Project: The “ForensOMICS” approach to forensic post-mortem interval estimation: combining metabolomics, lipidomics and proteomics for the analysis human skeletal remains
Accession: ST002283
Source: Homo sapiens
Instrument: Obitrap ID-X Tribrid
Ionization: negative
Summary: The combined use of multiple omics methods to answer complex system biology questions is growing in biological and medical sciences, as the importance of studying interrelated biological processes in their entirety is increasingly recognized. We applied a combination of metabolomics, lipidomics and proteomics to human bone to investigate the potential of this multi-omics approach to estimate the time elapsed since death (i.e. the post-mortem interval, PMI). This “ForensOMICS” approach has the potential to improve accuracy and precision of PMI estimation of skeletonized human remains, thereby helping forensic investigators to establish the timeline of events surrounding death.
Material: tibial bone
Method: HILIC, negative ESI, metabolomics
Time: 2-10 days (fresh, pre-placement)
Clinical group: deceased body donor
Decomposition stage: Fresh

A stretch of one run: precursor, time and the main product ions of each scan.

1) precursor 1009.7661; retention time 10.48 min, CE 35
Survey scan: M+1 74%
(1004.1005;97)
(728.9386;100)
(605.9497;98)
(169.9973;70)
(162.0705;68)
(159.0498;80)
(127.1343;69)
(123.9240;66)
(107.0783;61)

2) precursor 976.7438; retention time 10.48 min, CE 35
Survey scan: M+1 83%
(752.0726;97)
(669.7240;90)
(659.8038;85)
(532.7867;100)
(448.6880;90)
(240.8255;76)
(219.7465;85)
(205.0321;88)
(161.9236;70)
(153.8397;76)
(140.9414;67)
(109.0372;49)
(98.1156;58)

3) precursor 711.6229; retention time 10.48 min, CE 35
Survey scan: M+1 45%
(457.9285;100)
(395.4748;98)
(335.3264;89)
(232.7729;98)
(88.9468;84)

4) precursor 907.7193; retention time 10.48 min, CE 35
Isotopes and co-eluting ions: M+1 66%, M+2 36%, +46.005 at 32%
(862.6316;100)
(700.4675;52)
(496.0184;55)
(379.3841;49)
(245.2676;46)
(226.0736;46)
(200.0500;54)
(186.1639;40)
(144.0323;34)
(123.9357;32)
(123.9299;30)
(123.1182;34)

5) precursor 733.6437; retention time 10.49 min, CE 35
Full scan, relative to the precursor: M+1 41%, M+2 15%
(687.5755;88)
(687.4294;15)
(648.6264;23)
(627.5179;100)
(627.4642;19)
(597.3889;17)
(506.7186;12)
(434.8831;11)
(431.1829;10)
(395.8282;10)
(275.3270;10)
(199.1556;7)
(168.8849;8)
(157.8287;9)
(127.0969;7)
(123.9097;7)
(84.0085;15)

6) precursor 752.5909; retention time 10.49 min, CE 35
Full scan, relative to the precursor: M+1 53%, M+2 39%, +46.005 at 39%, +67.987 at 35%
(643.4162;44)
(622.2759;55)
(533.3160;45)
(495.9807;42)
(454.5253;59)
(363.4454;42)
(360.8118;40)
(315.0971;42)
(285.7283;39)
(244.0321;47)
(239.8557;47)
(208.7651;43)
(195.8090;42)
(123.8971;39)
(102.9560;100)
(99.0609;27)

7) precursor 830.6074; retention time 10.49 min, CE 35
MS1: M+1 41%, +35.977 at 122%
(674.9434;33)
(238.0587;34)
(232.9807;31)
(204.1783;30)
(184.1783;28)
(126.0645;19)
(119.9917;19)
(115.9205;24)
(114.0412;20)
(112.9848;100)
(90.0263;13)

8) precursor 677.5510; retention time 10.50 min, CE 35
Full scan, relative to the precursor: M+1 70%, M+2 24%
(677.5493;100)
(542.2814;4)
(525.1930;4)
(454.3582;4)
(321.2933;4)
(203.1831;4)
(195.8272;3)
(147.1461;4)
(144.9847;4)

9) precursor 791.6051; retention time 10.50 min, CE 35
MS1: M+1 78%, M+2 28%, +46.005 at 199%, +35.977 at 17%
(745.5995;89)
(699.5579;10)
(655.5490;100)
(627.5181;39)
(496.4903;6)
(481.3102;6)
(412.9905;8)
(313.9235;6)
(282.8309;6)
(261.1389;6)
(192.1158;5)
(181.9080;7)
(172.1063;5)
(96.0956;4)
(91.1051;3)
(89.0900;3)

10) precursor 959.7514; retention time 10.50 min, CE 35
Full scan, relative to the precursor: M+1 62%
(895.7294;15)
(708.7801;12)
(490.2296;11)
(307.0206;13)
(293.2108;40)
(281.2470;100)
(192.8088;11)
(132.8586;11)

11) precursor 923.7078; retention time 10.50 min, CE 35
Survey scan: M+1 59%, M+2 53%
(890.6314;46)
(877.7048;100)
(786.8427;38)
(745.6068;56)
(744.6076;43)
(567.6631;41)
(512.1451;39)
(507.6989;41)
(467.3994;42)
(464.9404;41)
(428.0328;35)
(304.9070;40)
(297.1953;36)
(275.8232;37)
(222.8005;33)
(190.9396;35)
(117.1261;28)
(96.0476;17)
(95.8876;20)

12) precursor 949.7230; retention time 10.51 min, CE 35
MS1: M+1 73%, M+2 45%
(868.1839;73)
(568.2204;87)
(565.7811;74)
(421.7560;70)
(281.2471;100)
(264.2963;58)
(237.8990;77)
(235.7973;76)
(220.9814;62)
(206.8848;61)
(196.8507;67)
(185.8189;57)
(148.8122;57)
(148.0326;67)
(134.0953;50)
(131.0903;48)

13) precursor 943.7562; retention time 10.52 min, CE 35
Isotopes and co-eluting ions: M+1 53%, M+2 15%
(924.6377;90)
(621.6224;86)
(550.7426;100)
(393.3172;89)
(359.9376;80)
(221.2317;87)
(184.9051;100)
(172.7920;72)
(171.2127;74)
(104.0535;48)
(96.9615;51)

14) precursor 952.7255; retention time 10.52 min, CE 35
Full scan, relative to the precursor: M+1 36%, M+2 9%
(763.5145;99)
(636.8931;91)
(392.2505;100)
(387.7976;78)
(329.3734;80)
(274.2859;83)
(198.2223;72)
(174.0281;86)
(128.0920;57)
(120.1401;57)
(107.8659;55)

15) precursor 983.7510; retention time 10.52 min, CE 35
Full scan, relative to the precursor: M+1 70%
(937.6733;100)
(751.2525;51)
(718.0182;47)
(378.0886;42)
(345.1906;53)
(336.8513;48)
(279.1782;48)
(197.1992;42)
(154.0852;43)
(121.9973;32)

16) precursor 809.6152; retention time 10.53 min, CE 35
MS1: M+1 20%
(763.6187;100)
(756.1438;24)
(631.5203;74)
(630.5223;48)
(629.5219;70)
(503.5628;24)
(487.4463;25)
(412.3282;23)
(321.3515;23)
(251.0379;23)
(201.1558;22)
(176.9407;19)
(158.9745;54)
(152.0017;16)
(149.9555;18)
(117.1590;17)
(115.9198;23)
(100.9330;37)

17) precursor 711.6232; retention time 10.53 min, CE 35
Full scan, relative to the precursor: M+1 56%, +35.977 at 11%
(577.3036;82)
(346.1094;93)
(342.8694;83)
(284.2401;85)
(266.9625;91)
(220.8933;87)
(170.0617;89)
(134.8326;100)
(98.1138;98)

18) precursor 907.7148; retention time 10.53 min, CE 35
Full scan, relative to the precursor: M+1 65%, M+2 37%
(808.7507;100)
(763.2047;100)
(689.8656;98)
(658.1080;91)
(376.3699;92)
(335.7991;99)
(250.0916;91)
(220.0831;78)
(204.9429;92)
(183.7757;79)
(168.8096;65)
(98.1136;46)

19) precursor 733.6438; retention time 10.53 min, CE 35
(687.5752;100)
(687.4326;24)
(635.1022;13)
(627.5185;80)
(606.8799;10)
(564.2521;11)
(507.5477;12)
(495.3095;11)
(463.2875;13)
(274.8806;11)
(261.2157;10)
(255.7293;11)
(220.7561;11)
(176.7888;10)
(154.0977;11)
(140.0707;8)
(126.9803;9)
(126.0426;7)
(107.0624;7)
(102.0678;7)
(90.0634;5)

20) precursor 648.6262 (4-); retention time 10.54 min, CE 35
(1919.0332;12)
(1915.2113;7)
(1132.0739;7)
(1018.8675;6)
(994.6332;5)
(771.3787;6)
(648.6249;13)
(612.3908;7)
(486.1405;6)
(421.0944;6)
(313.9433;6)
(306.5401;6)
(212.8124;5)
(173.4060;100)

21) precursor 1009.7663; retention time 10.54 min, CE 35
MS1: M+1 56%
(773.5669;100)
(563.4301;88)
(407.8031;93)
(294.1917;88)
(227.1237;89)
(145.9541;64)
(128.8587;76)
(110.0819;67)
(103.9000;51)

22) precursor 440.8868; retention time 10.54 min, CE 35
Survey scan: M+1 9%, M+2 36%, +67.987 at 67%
(406.1890;4)
(304.9125;81)
(191.8584;4)
(174.9551;100)
(146.9604;33)
(79.8960;5)
(73.9145;5)
(72.9745;4)

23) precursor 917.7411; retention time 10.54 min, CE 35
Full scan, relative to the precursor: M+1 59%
(639.8753;86)
(579.7210;100)
(568.4179;87)
(388.2812;96)
(162.9794;70)
(161.0507;75)
(129.0231;62)
(115.0839;58)

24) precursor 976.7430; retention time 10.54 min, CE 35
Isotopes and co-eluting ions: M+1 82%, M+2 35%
(954.8846;92)
(673.4997;84)
(633.8162;83)
(587.1625;93)
(529.0680;100)
(332.8888;72)
(296.0457;79)
(238.2952;74)
(234.0575;88)
(199.1400;83)
(120.9695;64)

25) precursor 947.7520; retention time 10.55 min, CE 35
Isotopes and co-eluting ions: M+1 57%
(769.6368;100)
(403.0461;80)
(402.0533;90)
(246.2012;71)
(214.7844;98)
(205.0056;82)
(204.1976;75)
(129.8999;58)
(121.0679;48)
(104.1162;49)
(99.8851;46)

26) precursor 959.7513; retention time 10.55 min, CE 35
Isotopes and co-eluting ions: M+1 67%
(801.9540;37)
(597.4562;29)
(546.7426;32)
(298.9800;29)
(293.2101;38)
(281.2468;100)
(262.2711;35)
(182.9373;22)
(165.8731;26)
(116.8670;19)
(99.8935;17)
(97.9862;15)

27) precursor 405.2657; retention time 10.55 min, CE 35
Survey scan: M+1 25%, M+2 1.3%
(332.2686;100)
(331.2652;15)
(314.2588;8)
(296.1967;5)
(278.1978;7)
(165.1924;6)
(123.8870;6)
(75.9896;5)

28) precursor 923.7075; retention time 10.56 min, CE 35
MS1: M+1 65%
(886.7906;45)
(877.6850;44)
(746.9655;42)
(745.6061;100)
(743.5966;47)
(624.3895;33)
(504.5268;33)
(494.5161;40)
(483.6678;39)
(340.0397;35)
(311.7047;34)
(261.2634;29)
(250.7348;37)
(194.8986;33)
(151.8181;28)
(118.8406;26)
(96.9202;17)

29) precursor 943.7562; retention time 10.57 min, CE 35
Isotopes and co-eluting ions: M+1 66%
(867.7177;95)
(747.6744;100)
(447.4940;96)
(349.8554;92)
(305.2731;88)
(217.0709;82)
(203.8786;90)
(191.0026;78)
(182.9929;84)
(155.1293;74)
(128.9581;66)
(108.0992;59)

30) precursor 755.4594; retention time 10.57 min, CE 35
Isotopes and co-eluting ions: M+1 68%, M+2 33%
(709.4549;100)
(619.4042;42)
(577.3579;100)
(406.2331;7)
(319.9490;6)
(180.1792;5)
(128.9785;4)
(98.8968;4)
(92.0764;4)

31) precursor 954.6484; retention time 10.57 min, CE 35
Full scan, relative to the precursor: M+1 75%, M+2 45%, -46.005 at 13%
(909.6463;100)
(905.3517;4)
(819.5796;11)
(777.5441;25)
(692.8449;5)
(459.7091;4)
(455.6510;4)
(226.0092;4)
(210.9615;4)
(192.1178;4)
(187.9773;3)
(174.1858;4)
(142.0271;3)
(125.1582;3)
(122.0645;3)
(105.0647;3)

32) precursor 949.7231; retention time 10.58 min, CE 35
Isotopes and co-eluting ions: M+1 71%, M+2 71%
(766.4945;100)
(297.8773;98)
(196.0057;81)
(182.9188;73)
(141.8200;72)
(123.8705;80)
(105.0484;66)

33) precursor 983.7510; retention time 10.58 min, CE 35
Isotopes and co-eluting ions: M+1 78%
(886.3248;99)
(568.8990;81)
(458.8584;100)
(426.9665;94)
(104.8486;52)

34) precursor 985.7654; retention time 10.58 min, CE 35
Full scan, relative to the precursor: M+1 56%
(939.6384;89)
(684.4578;76)
(644.0447;100)
(173.7882;57)
(168.9994;57)

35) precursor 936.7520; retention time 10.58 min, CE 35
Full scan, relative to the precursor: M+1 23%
(908.9401;100)
(204.9937;88)
(197.8236;71)
(160.1884;82)
(114.9736;65)

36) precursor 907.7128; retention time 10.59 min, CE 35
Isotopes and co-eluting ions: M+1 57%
(641.5802;87)
(452.9313;97)
(450.3153;99)
(402.8862;84)
(369.8176;100)
(327.7896;92)
(293.7606;93)
(152.0508;74)
(144.1623;65)
(106.1469;54)

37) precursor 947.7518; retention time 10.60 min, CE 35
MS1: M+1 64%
(937.9727;97)
(729.3664;87)
(384.1281;89)
(368.7907;100)
(364.1690;88)
(260.7070;84)
(254.1751;81)

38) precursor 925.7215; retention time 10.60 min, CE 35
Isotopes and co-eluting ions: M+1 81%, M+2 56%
(819.5817;100)
(816.2487;49)
(722.6785;49)
(687.4807;49)
(594.7366;52)
(390.7456;48)
(311.0051;45)
(277.8585;48)
(229.0595;43)
(228.2852;56)
(218.9197;45)
(215.2737;50)
(212.0511;43)
(157.9885;40)
(134.9203;33)
(104.9009;29)
(100.8494;28)
(98.9193;28)

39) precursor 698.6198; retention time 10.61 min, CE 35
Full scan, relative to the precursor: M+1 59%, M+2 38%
(652.6530;100)
(545.3580;82)
(328.3841;66)
(321.3666;64)
(284.2184;75)

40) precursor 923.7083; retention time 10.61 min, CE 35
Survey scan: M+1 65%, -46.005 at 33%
(877.6995;79)
(807.4442;43)
(745.6071;100)
(411.8998;46)
(352.9249;39)
(297.7630;36)
(140.8546;33)
(132.9335;28)
(127.9534;22)
(106.1272;22)

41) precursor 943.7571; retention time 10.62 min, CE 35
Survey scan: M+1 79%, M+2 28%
(800.7873;100)
(640.6208;89)
(628.7059;89)
(560.4781;92)
(446.3501;77)
(432.4547;83)
(384.6707;81)
(312.2340;72)
(289.1957;74)

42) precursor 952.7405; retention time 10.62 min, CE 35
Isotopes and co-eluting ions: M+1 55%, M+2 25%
(796.7200;96)
(717.9360;96)
(675.8694;85)
(673.7888;93)
(673.7042;83)
(655.0268;100)
(589.8678;83)
(580.6611;97)
(499.5381;86)
(463.0255;96)
(297.8845;94)
(117.1443;54)
(113.0884;50)
(107.9413;61)

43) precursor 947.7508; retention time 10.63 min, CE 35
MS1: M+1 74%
(778.8334;98)
(504.8871;77)
(449.4793;90)
(391.2325;100)
(389.9873;71)
(313.9199;72)
(312.0146;71)
(215.1721;76)
(133.9681;66)
(129.9275;62)
(128.8445;56)
(106.0930;49)
(100.9125;43)

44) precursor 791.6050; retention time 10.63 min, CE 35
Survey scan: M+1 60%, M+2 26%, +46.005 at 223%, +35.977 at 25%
(745.5995;56)
(699.5607;12)
(655.5498;100)
(627.5182;32)
(582.6625;7)
(553.1435;7)
(483.3784;7)
(283.2042;6)
(203.8904;7)
(199.7688;7)
(169.0714;7)
(157.9488;6)
(146.8452;5)
(146.8388;6)
(127.8968;5)
(114.0588;4)
(112.1376;4)

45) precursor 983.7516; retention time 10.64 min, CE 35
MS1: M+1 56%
(937.6688;100)
(901.6809;59)
(841.9994;50)
(639.7018;59)
(550.4957;52)
(493.9150;55)
(391.4338;53)
(302.9977;57)
(290.9354;54)
(269.2317;46)
(125.0559;37)

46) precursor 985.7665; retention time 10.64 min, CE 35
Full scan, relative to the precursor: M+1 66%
(925.7702;100)
(850.1549;48)
(820.6998;38)
(378.8766;40)
(341.2412;33)
(335.1702;39)
(237.9205;38)
(192.0353;31)
(191.2361;34)
(136.0670;27)
(117.8733;26)

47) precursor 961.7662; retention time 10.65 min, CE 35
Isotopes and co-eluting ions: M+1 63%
(792.3719;80)
(735.5125;100)
(594.1696;75)
(568.3957;82)
(558.6962;86)
(453.1241;74)
(393.6802;75)
(256.7459;78)
(241.9717;70)
(213.8643;80)
(162.0754;65)
(124.1211;51)
(109.0891;47)

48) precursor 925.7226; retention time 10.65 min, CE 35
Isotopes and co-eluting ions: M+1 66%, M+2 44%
(855.1281;38)
(819.5804;100)
(762.8570;38)
(747.5392;45)
(705.4964;34)
(657.0308;35)
(449.8667;32)
(225.0458;34)
(151.1264;24)
(120.8509;22)
(116.9891;20)
(109.9507;18)
(107.1064;20)
(106.1075;24)
(98.9610;16)
(98.0940;16)

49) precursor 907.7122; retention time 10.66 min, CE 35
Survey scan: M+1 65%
(861.6249;100)
(834.3088;84)
(772.5035;81)
(751.5301;82)
(597.6508;81)
(491.8015;73)
(386.1595;79)
(238.0774;80)
(229.8393;65)
(209.7948;62)
(132.8445;67)
(109.0825;41)
(102.8902;45)
(93.1228;40)

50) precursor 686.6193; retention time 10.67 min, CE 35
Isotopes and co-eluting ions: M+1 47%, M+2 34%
(640.4211;80)
(508.3229;100)
(278.6954;21)
(272.8952;21)
(272.2477;24)
(246.7426;26)
(225.2835;22)
(121.9402;22)
(120.1075;24)

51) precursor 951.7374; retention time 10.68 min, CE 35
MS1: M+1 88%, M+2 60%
(565.9897;99)
(550.0583;100)
(505.8180;99)
(303.8264;82)
(225.9544;78)
(223.0524;76)
(153.1402;75)
(135.8395;56)
(130.0592;62)
(106.0933;79)
(106.0228;52)
(98.8540;48)

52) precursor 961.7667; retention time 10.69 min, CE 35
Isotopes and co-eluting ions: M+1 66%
(717.1807;91)
(510.3266;88)
(488.5854;92)
(393.4125;91)
(342.1391;94)
(263.0959;100)
(188.9565;75)
(160.1529;79)
(133.9341;69)
(116.8499;63)
(109.9390;69)
(103.9865;71)

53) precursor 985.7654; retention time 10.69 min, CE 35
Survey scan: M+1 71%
(811.2802;95)
(756.1624;90)
(335.9969;100)
(292.0605;77)
(269.2765;85)
(154.9355;72)
(138.9602;61)
(119.1199;56)
(116.9342;53)
(105.8661;60)
(104.8889;49)
(98.0763;46)

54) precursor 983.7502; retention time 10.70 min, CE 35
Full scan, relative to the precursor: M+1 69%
(813.7512;85)
(801.5225;100)
(710.6674;84)
(526.3022;89)
(512.4298;89)
(289.7003;75)
(276.9041;76)
(252.0415;94)
(124.8739;53)
(103.9295;48)

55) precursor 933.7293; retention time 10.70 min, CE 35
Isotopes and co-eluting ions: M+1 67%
(378.0386;7)
(192.5091;5)
(173.4038;100)
(164.3326;6)
(133.9545;5)
(133.6278;5)
(111.3476;4)
(107.4883;4)
(106.1675;5)
(105.5547;4)
(104.7828;3)
(100.9048;4)
(100.5381;4)
(95.1685;3)

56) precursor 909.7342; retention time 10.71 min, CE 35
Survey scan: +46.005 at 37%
(135.0231;100)
(123.8573;84)
(104.1232;69)
(101.0391;75)

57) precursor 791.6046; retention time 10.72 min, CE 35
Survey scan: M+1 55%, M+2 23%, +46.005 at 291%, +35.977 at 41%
(745.5991;77)
(699.5586;17)
(655.5497;100)
(627.5175;22)
(382.9557;8)
(368.7220;8)
(298.1210;8)
(288.8530;9)
(258.7958;8)
(225.9365;7)
(146.8404;6)
(140.0573;5)
(136.0856;6)
(106.0800;5)
(94.9895;4)
(86.0471;3)

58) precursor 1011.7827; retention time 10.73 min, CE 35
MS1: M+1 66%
(825.1229;100)
(572.4995;99)
(543.9854;83)
(537.4111;86)
(533.5486;82)
(527.1176;86)
(517.0091;81)
(436.2217;76)
(383.7416;75)
(255.8797;77)
(243.7207;69)
(107.9019;44)
(106.1423;49)

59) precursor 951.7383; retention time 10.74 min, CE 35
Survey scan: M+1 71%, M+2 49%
(760.6642;100)
(652.9778;85)
(512.5991;87)
(493.9740;84)
(482.3187;91)
(297.6937;88)
(232.9191;80)
(106.1247;64)
(106.1201;79)
(103.0282;55)

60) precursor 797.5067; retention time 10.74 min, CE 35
(751.5009;90)
(619.4039;100)
(562.8546;13)
(520.9960;12)
(477.8471;17)
(141.9566;10)
(129.9919;10)
(121.0130;9)
(113.9876;8)
(101.8784;7)

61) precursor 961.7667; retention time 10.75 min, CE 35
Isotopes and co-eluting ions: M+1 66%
(955.2347;95)
(920.9047;80)
(914.4839;100)
(714.5627;93)
(505.1064;77)
(476.4681;88)
(384.2732;91)
(293.7885;90)
(182.1892;63)
(150.0622;72)
(113.1378;54)
(103.0534;42)

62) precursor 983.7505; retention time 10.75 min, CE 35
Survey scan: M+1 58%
(802.1260;99)
(682.9323;100)
(616.4323;87)
(529.4282;91)
(511.8793;91)
(466.9601;92)
(384.8784;83)
(261.7249;80)
(241.1578;76)
(138.0994;75)
(116.8763;65)
(103.1134;48)

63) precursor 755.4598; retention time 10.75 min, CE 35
(709.4554;60)
(619.4037;48)
(577.3571;100)
(478.1788;16)
(230.2142;14)
(188.1505;12)
(185.1522;15)
(183.9610;13)
(166.1487;12)
(110.8459;10)
(90.0373;7)
